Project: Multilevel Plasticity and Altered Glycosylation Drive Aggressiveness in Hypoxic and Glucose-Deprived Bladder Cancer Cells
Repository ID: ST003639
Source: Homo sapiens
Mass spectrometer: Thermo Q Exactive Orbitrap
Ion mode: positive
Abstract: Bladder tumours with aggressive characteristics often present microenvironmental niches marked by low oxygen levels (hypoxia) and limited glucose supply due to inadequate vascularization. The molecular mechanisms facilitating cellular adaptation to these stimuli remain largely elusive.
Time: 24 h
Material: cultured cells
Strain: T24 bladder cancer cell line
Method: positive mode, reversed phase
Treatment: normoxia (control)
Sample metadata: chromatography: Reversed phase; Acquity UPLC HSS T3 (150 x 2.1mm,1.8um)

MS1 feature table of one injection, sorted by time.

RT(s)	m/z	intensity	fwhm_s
410	152.036	2.4e5	370
410	239.966	2.3e5	182
410	164.126	7.5e4	174
410	115.958	6.9e4	188
410	263.200	6.6e4	5
410	111.010	6.5e4	35
410	417.846	6.5e4	12
410	149.030	5.7e4	60
410	272.920	5.5e4	26
410	149.953	4.9e4	9
411	412.342	3.0e5	8
411	329.933	7.4e4	38
411	167.143	7.1e4	124
411	165.051	6.9e4	90
411	225.109	6.1e4	110
411	112.007	6.0e4	57
411	413.266	5.6e4	5
411	273.955	4.6e4	10
411	186.044	4.3e4	6
413	117.091	6.6e4	60
414	99.014	1.9e5	16
414	452.277	1.4e5	6
414	263.167	1.3e5	5
414	137.071	4.7e4	12
415	257.099	9.8e4	17
415	109.011	7.6e4	194
415	185.115	6.8e4	65
415	179.143	6.1e4	60
415	99.045	5.6e4	10
415	131.086	5.6e4	46
415	211.169	5.3e4	23
415	103.956	5.2e4	14
416	115.964	2.3e5	129
416	138.063	1.1e5	227
416	205.159	6.8e4	23
416	175.112	6.0e4	10
416	190.122	5.8e4	27
418	266.639	2.6e5	8
418	274.625	1.5e5	8
418	154.939	8.1e4	45
